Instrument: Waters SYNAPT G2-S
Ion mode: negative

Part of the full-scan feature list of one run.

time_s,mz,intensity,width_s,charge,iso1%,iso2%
422,89.024,1.1e3,23,-,-,-
422,795.536,1.0e3,12,-,-,-
422,854.526,8.6e2,12,-,-,-
422,846.588,8.5e2,12,-,-,-
422,938.538,8.4e2,12,-,-,-
422,487.306,8.1e2,32,-,-,-
425,688.494,7.6e3,9,1,40,-
425,723.503,3.5e3,18,1,37,-
425,838.562,7.9e2,15,-,-,-
428,810.532,1.6e4,15,1,43,13
431,828.580,8.6e4,14,1,45,12
431,768.558,3.2e4,14,1,42,8
431,155.874,3.3e3,23,-,-,-
431,896.567,1.8e3,14,-,-,-
431,864.578,1.7e3,12,1,54,-
431,836.547,1.7e3,20,1,52,-
431,814.544,1.6e3,20,-,-,-
431,132.868,9.0e2,29,-,-,-
434,738.510,6.9e5,11,1,38,7
434,806.499,1.8e4,14,1,41,13
434,874.486,4.9e3,14,-,-,-
434,823.485,2.3e3,14,1,47,-
434,303.234,2.3e3,14,1,20,-
434,178.880,1.8e3,29,-,-,-
434,452.280,1.3e3,11,-,-,-
438,1063.653,2.9e3,29,1,69,27
441,838.485,2.3e3,26,-,-,-
441,786.531,2.2e3,20,1,49,-
441,966.664,1.2e3,125,-,-,-
441,805.411,7.6e2,26,1,44,-
444,764.527,2.9e5,12,1,40,8
444,832.514,9.2e3,17,1,48,-
444,852.580,4.8e3,18,1,47,-
444,894.484,1.5e3,12,-,-,-
444,848.489,1.3e3,20,1,85,-
448,900.502,2.3e3,15,1,49,-
448,955.558,2.1e3,12,1,66,-
448,773.536,1.5e3,21,1,58,-
451,714.510,3.0e5,12,1,39,7
451,887.570,1.1e5,9,1,47,13
451,782.498,9.2e3,12,1,46,13
451,790.550,7.7e3,15,1,50,26
451,850.487,3.5e3,15,-,-,-
451,862.563,3.3e3,12,-,-,-
451,799.485,1.9e3,9,-,-,-
451,279.233,1.3e3,15,-,-,-
451,798.470,1.1e3,26,-,-,-
454,828.579,3.8e5,12,1,41,10
454,768.558,1.8e5,12,1,39,7
454,746.516,9.4e3,12,1,40,-
454,896.567,5.0e3,12,1,42,-
454,791.566,3.4e3,15,-,-,-
454,818.550,2.7e3,12,1,47,-
454,730.541,2.4e3,12,-,-,-
454,305.249,2.2e3,20,-,-,-
454,769.504,1.0e3,12,-,-,-
454,845.569,7.6e2,12,1,45,-
460,899.569,2.7e3,11,-,-,-
463,740.526,1.9e5,14,1,38,8
463,854.595,3.6e4,17,1,49,13
463,808.514,6.7e3,14,1,45,-
463,776.526,5.9e3,14,1,39,-
463,876.501,1.6e3,14,1,49,-
463,798.485,9.4e2,14,-,-,-
463,870.485,9.1e2,14,-,-,-
463,824.489,8.9e2,20,1,80,-
467,794.573,1.3e4,17,1,37,12
467,772.531,2.1e3,17,-,-,-
467,922.584,8.3e2,20,-,-,-
473,383.190,2.8e3,61,1,42,13
473,812.583,7.4e2,12,-,-,-
473,788.542,6.8e2,17,-,-,-
476,764.526,2.5e4,12,1,42,-
476,355.159,2.7e3,58,-,-,-
476,812.547,2.4e3,18,1,41,14
476,832.515,1.5e3,12,-,-,-
476,736.483,1.2e3,61,-,-,-
483,816.580,4.3e3,12,1,52,-
483,756.558,1.1e3,12,-,-,-
486,740.526,1.5e5,12,1,40,9
486,808.514,4.8e3,12,-,-,-
486,837.484,4.2e3,58,-,-,-
486,913.585,3.5e3,17,-,-,-
486,158.976,2.9e3,90,-,-,-
486,876.501,1.4e3,12,-,-,-
486,1065.655,7.6e2,26,-,-,-
486,611.314,7.5e2,55,-,-,-
489,887.570,2.7e4,14,1,49,13
489,722.515,1.2e4,14,-,-,-
489,724.516,1.6e3,17,1,27,-
492,828.580,2.8e4,14,1,45,14
492,854.595,1.0e4,14,1,50,11
492,794.574,3.0e3,14,1,48,-
496,878.595,5.8e4,14,1,47,13
496,818.574,1.4e4,14,1,47,13
496,752.526,4.6e3,11,1,43,-
496,740.496,1.2e3,388,-,-,-
499,766.542,1.0e5,14,1,40,10
499,1175.781,1.8e4,17,1,71,31
499,748.531,3.9e3,20,1,47,-
